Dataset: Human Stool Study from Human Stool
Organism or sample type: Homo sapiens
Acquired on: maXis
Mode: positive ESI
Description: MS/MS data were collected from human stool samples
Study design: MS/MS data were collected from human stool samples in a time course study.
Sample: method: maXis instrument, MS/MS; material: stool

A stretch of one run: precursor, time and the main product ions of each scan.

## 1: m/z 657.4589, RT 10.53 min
abundant (above 50% of base peak) at m/z 337.181 / 355.192.
less abundant (10-50%) at m/z 185.009 / 199.025 / 203.023 / 215.052 / 271.084 / 299.116 / 336.174 / 338.182 / 339.181 / 340.183 / 354.188 / 356.194 / 357.192 / 373.189 / 375.188 / 657.457.
low abundance (below 10%) at m/z 170.995 / 187.007 / 270.086 / 273.080 / 289.093 / 300.116 / 301.109 / 341.175 / 374.190 / 391.195.

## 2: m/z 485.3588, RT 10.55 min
abundant (above 50% of base peak) at m/z 485.358.
less abundant (10-50%) at m/z 321.276 / 322.278.
low abundance (below 10%) at m/z 95.090 / 111.075 / 123.083 / 124.053 / 155.010 / 166.101 / 171.082 / 173.021 / 185.131 / 189.079 / 199.137 / 205.081 / 207.037 / 225.185 / 280.783 / 292.229 / 313.275 / 315.185 / 317.210 / 323.288 / 339.215 / 345.241 / 416.453 / 421.135 / 483.340.

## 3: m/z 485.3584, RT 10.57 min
abundant (above 50% of base peak) at m/z 485.358.
less abundant (10-50%) at m/z 321.275.
low abundance (below 10%) at m/z 95.088 / 107.086 / 109.105 / 136.123 / 140.063 / 143.078 / 155.013 / 176.995 / 186.062 / 188.080 / 189.164 / 203.141 / 239.100 / 259.156 / 263.139 / 264.331 / 296.030 / 313.268 / 314.275 / 321.836 / 322.283 / 375.207 / 381.750 / 401.488 / 477.692 / 483.350.

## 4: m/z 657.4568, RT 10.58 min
abundant (above 50% of base peak) at m/z 337.179 / 355.192.
less abundant (10-50%) at m/z 173.009 / 187.006 / 189.007 / 199.025 / 215.060 / 271.083 / 299.115 / 301.111 / 336.177 / 338.184 / 339.182 / 341.178 / 354.190 / 356.197 / 357.191 / 359.188 / 373.192 / 375.185.
low abundance (below 10%) at m/z 174.990 / 185.009 / 203.021 / 217.052 / 241.073 / 273.075 / 289.096 / 655.448.

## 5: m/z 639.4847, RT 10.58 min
abundant (above 50% of base peak) at m/z 339.218 / 357.230.
less abundant (10-50%) at m/z 321.212 / 323.252 / 340.222 / 341.211 / 343.220 / 355.215 / 358.233 / 374.231 / 375.240 / 376.249 / 639.485.
low abundance (below 10%) at m/z 233.092 / 327.228 / 335.165 / 336.123 / 337.189 / 337.269 / 338.214 / 339.161 / 345.238 / 356.218 / 359.230 / 367.280 / 373.224 / 457.742 / 564.274.

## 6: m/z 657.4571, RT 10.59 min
abundant (above 50% of base peak) at m/z 337.180 / 355.191.
less abundant (10-50%) at m/z 170.995 / 185.009 / 189.004 / 213.038 / 215.058 / 271.084 / 299.113 / 301.110 / 335.166 / 336.174 / 338.182 / 339.182 / 340.186 / 341.180 / 354.190 / 356.194 / 357.191 / 359.186 / 372.190 / 373.187 / 375.195.
low abundance (below 10%) at m/z 289.092 / 358.194 / 374.194 / 655.456 / 657.456.

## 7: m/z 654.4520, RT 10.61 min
abundant (above 50% of base peak) at m/z 336.176 / 337.180 / 355.190.
less abundant (10-50%) at m/z 185.012 / 212.050 / 299.112 / 335.165 / 338.182 / 339.181 / 353.185 / 354.190 / 356.195 / 357.193 / 371.187 / 372.198 / 373.189.
low abundance (below 10%) at m/z 170.995 / 199.026 / 213.047 / 215.057 / 238.068 / 252.081 / 266.098 / 271.086 / 289.093 / 334.167 / 352.184 / 374.194.

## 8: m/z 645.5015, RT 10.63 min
abundant (above 50% of base peak) at m/z 343.221 / 345.236.
less abundant (10-50%) at m/z 321.239 / 344.226 / 346.243 / 630.423.
low abundance (below 10%) at m/z 323.253 / 345.309 / 346.197 / 347.171 / 347.221 / 350.263 / 351.194 / 367.190 / 631.412.

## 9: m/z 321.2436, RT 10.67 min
abundant (above 50% of base peak) at m/z 321.239.
low abundance (below 10%) at m/z 95.087 / 110.981 / 111.080 / 121.105 / 124.021 / 133.108 / 135.115 / 135.139 / 137.098 / 145.102 / 155.144 / 165.091 / 165.109 / 168.206 / 177.162 / 181.163 / 187.070 / 187.151 / 201.158 / 225.167 / 227.177 / 247.243 / 249.262 / 261.189 / 287.241 / 305.239 / 312.224.

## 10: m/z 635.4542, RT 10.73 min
abundant (above 50% of base peak) at m/z 337.208 / 355.214.
less abundant (10-50%) at m/z 321.240 / 338.211 / 339.214 / 356.220 / 373.225 / 374.230 / 635.454.
low abundance (below 10%) at m/z 95.049 / 122.073 / 131.021 / 131.085 / 179.107 / 288.037 / 314.109 / 322.242 / 330.187 / 335.031 / 335.120 / 335.254 / 337.098 / 339.105 / 341.053 / 341.237 / 354.843 / 405.665 / 633.421.

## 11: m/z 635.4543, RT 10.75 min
abundant (above 50% of base peak) at m/z 337.207 / 355.213.
less abundant (10-50%) at m/z 321.239 / 322.244 / 338.210 / 356.216 / 373.223 / 635.450.
low abundance (below 10%) at m/z 165.091 / 199.131 / 201.119 / 222.995 / 232.134 / 290.203 / 321.283 / 327.224 / 328.225 / 335.136 / 335.211 / 335.238 / 335.257 / 339.195 / 339.242 / 353.181 / 357.220 / 374.231 / 455.316 / 539.909.

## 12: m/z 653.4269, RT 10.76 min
abundant (above 50% of base peak) at m/z 371.186 / 373.188.
less abundant (10-50%) at m/z 215.057 / 217.055 / 271.082 / 273.077 / 352.170 / 353.176 / 354.178 / 355.176 / 370.190 / 372.190 / 374.187 / 375.183 / 391.197 / 651.428 / 653.425.
low abundance (below 10%) at m/z 173.011 / 185.010 / 189.006 / 257.067 / 284.089 / 285.096 / 289.093 / 299.112 / 350.152 / 351.154 / 357.170.

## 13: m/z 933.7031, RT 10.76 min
abundant (above 50% of base peak) at m/z 635.455.
less abundant (10-50%) at m/z 337.204 / 355.215 / 373.225 / 636.458.
low abundance (below 10%) at m/z 356.220 / 637.460.

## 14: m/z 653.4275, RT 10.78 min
abundant (above 50% of base peak) at m/z 371.187 / 373.187.
less abundant (10-50%) at m/z 215.057 / 217.051 / 271.083 / 273.079 / 284.089 / 289.093 / 299.111 / 352.170 / 353.175 / 355.176 / 357.172 / 370.189 / 372.190 / 374.189 / 375.183 / 391.196 / 651.422 / 653.427.
low abundance (below 10%) at m/z 185.011 / 189.005 / 203.019 / 334.159 / 350.154 / 351.160 / 354.179 / 389.189.

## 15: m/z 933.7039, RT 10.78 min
abundant (above 50% of base peak) at m/z 635.454.
less abundant (10-50%) at m/z 337.203 / 355.215 / 373.224 / 636.458.
low abundance (below 10%) at m/z 637.459.

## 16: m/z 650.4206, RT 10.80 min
abundant (above 50% of base peak) at m/z 371.187.
less abundant (10-50%) at m/z 215.058 / 271.083 / 350.154 / 352.171 / 353.175 / 355.175 / 370.188 / 372.190 / 373.187.
low abundance (below 10%) at m/z 185.010 / 189.006 / 273.078 / 282.092 / 284.091 / 289.095 / 296.141 / 299.111 / 308.184 / 321.236 / 332.141 / 334.157 / 351.164 / 354.177 / 369.188 / 389.192 / 391.200 / 650.425.

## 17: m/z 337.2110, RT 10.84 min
abundant (above 50% of base peak) at m/z 109.099 / 135.116 / 138.129 / 147.127 / 167.040 / 169.066 / 176.155 / 177.061 / 183.108 / 184.108 / 187.138 / 207.091 / 213.054 / 213.084 / 213.112 / 231.145 / 247.086 / 253.134 / 289.246 / 301.848.
less abundant (10-50%) at m/z 107.084 / 109.038 / 133.109 / 163.145 / 198.090 / 280.283 / 286.141 / 322.164.

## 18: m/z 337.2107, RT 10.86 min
abundant (above 50% of base peak) at m/z 91.072 / 105.069 / 107.085 / 112.039 / 123.115 / 131.941 / 137.138 / 159.116 / 159.982 / 161.052 / 172.006 / 181.086 / 205.165 / 208.133 / 215.140 / 217.117 / 229.200 / 243.126 / 245.230 / 263.226 / 266.114 / 273.167 / 280.253 / 282.109 / 292.272 / 318.244 / 320.745 / 335.199.

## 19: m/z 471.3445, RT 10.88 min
abundant (above 50% of base peak) at m/z 471.343.
less abundant (10-50%) at m/z 98.987 / 155.010 / 162.141 / 178.050 / 196.057 / 322.276 / 337.201 / 355.216 / 373.221.
low abundance (below 10%) at m/z 117.057 / 123.123 / 124.996 / 147.084 / 147.112 / 165.084 / 171.065 / 216.118 / 223.170 / 263.249 / 284.211 / 291.186 / 303.224 / 314.257 / 315.230 / 321.273 / 469.313 / 469.343.

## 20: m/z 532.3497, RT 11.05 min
abundant (above 50% of base peak) at m/z 120.968 / 147.120 / 164.008 / 176.992 / 473.313.
less abundant (10-50%) at m/z 93.027 / 95.938 / 107.085 / 130.087 / 143.085 / 151.149 / 173.210 / 180.957 / 183.127 / 193.124 / 240.025 / 240.182 / 243.208 / 247.054 / 270.205 / 272.133 / 292.242 / 306.201 / 308.134 / 309.202 / 321.241 / 382.383 / 408.238.

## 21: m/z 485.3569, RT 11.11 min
abundant (above 50% of base peak) at m/z 197.191 / 321.277 / 335.175 / 449.252 / 483.341 / 483.394 / 485.364.
less abundant (10-50%) at m/z 86.891 / 95.095 / 119.086 / 129.067 / 141.131 / 150.091 / 181.126 / 185.134 / 187.073 / 187.146 / 191.118 / 251.130 / 291.132 / 382.271 / 386.120 / 400.147 / 418.272 / 427.295 / 427.323 / 455.098 / 456.144.

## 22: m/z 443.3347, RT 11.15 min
abundant (above 50% of base peak) at m/z 443.330.
less abundant (10-50%) at m/z 149.091 / 165.091 / 188.066 / 205.123.
low abundance (below 10%) at m/z 56.973 / 71.992 / 92.044 / 93.067 / 98.867 / 145.099 / 147.033 / 147.113 / 149.113 / 152.079 / 166.106 / 188.044 / 196.124 / 199.030 / 215.111 / 225.039 / 248.215 / 307.141 / 325.917 / 328.148 / 334.976 / 415.277 / 425.462.

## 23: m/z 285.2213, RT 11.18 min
abundant (above 50% of base peak) at m/z 216.115 / 253.133 / 285.219.
less abundant (10-50%) at m/z 133.105 / 135.115 / 141.069 / 145.097 / 147.081 / 157.103 / 169.098 / 173.133 / 188.080 / 196.094 / 200.080 / 201.090 / 201.127 / 202.099 / 207.104 / 208.100 / 209.106 / 211.125 / 215.108 / 217.121 / 223.121 / 224.122 / 230.129 / 244.120 / 254.134.

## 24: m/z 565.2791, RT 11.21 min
abundant (above 50% of base peak) at m/z 565.279.
low abundance (below 10%) at m/z 117.091 / 131.074 / 145.100 / 147.117 / 165.091 / 173.132 / 191.106 / 239.161 / 244.279 / 246.951 / 251.067 / 264.191 / 321.240 / 343.219 / 348.212 / 355.222 / 367.176 / 411.363 / 429.337 / 450.076 / 483.447 / 486.345 / 506.272 / 532.352 / 562.394 / 563.346 / 563.409.

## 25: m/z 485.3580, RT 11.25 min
abundant (above 50% of base peak) at m/z 485.357.
low abundance (below 10%) at m/z 145.056 / 146.135 / 165.089 / 166.094 / 179.045 / 184.070 / 189.131 / 218.130 / 231.132 / 241.194 / 256.902 / 285.176 / 288.077 / 314.151 / 321.276 / 336.206 / 339.155 / 341.677 / 344.216 / 367.355 / 411.894 / 471.339 / 482.323 / 482.358 / 482.397 / 482.818 / 483.345.

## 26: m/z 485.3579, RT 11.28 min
abundant (above 50% of base peak) at m/z 485.358.
low abundance (below 10%) at m/z 66.089 / 94.900 / 119.086 / 141.906 / 155.011 / 164.078 / 166.088 / 166.165 / 167.099 / 178.062 / 187.029 / 199.145 / 213.164 / 217.192 / 225.211 / 253.190 / 295.359 / 297.251 / 311.107 / 321.276 / 322.210 / 341.229 / 381.047 / 430.375 / 482.406 / 483.335 / 483.400.

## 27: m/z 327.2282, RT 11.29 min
abundant (above 50% of base peak) at m/z 327.228.
less abundant (10-50%) at m/z 80.098 / 109.107 / 130.071 / 151.037 / 156.990 / 162.970 / 163.149 / 177.074 / 191.178 / 213.066 / 242.065 / 263.044 / 268.248 / 295.117 / 303.184 / 305.189 / 325.215.
low abundance (below 10%) at m/z 112.123 / 135.113 / 148.141 / 149.145 / 164.873 / 171.191 / 193.054 / 253.134 / 256.812 / 257.144.

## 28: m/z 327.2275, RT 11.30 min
abundant (above 50% of base peak) at m/z 327.227.
low abundance (below 10%) at m/z 123.112 / 125.978 / 135.115 / 138.880 / 140.042 / 140.972 / 142.997 / 146.982 / 153.128 / 157.104 / 166.978 / 173.071 / 174.983 / 180.866 / 184.988 / 186.977 / 193.151 / 197.150 / 199.024 / 209.092 / 222.805 / 234.898 / 249.096 / 252.198 / 263.200 / 267.130 / 303.185.

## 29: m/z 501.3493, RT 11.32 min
abundant (above 50% of base peak) at m/z 197.189 / 273.175 / 461.215 / 498.470 / 499.343 / 499.376.
less abundant (10-50%) at m/z 136.034 / 137.061 / 147.116 / 149.130 / 161.153 / 173.990 / 177.064 / 185.115 / 199.175 / 205.156 / 212.202 / 227.102 / 249.130 / 257.019 / 274.184 / 303.186 / 317.175 / 327.160 / 363.202 / 371.290 / 421.171 / 493.278.

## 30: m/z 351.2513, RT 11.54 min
abundant (above 50% of base peak) at m/z 131.002 / 170.995 / 174.991 / 189.006 / 199.029.
less abundant (10-50%) at m/z 98.976 / 132.997 / 140.987 / 143.001 / 145.017 / 152.996 / 153.020 / 155.000 / 156.979 / 157.017 / 165.025 / 167.009 / 167.034 / 169.013 / 181.051 / 184.073 / 184.985 / 185.010 / 198.999 / 203.020 / 209.085 / 253.077 / 309.221.
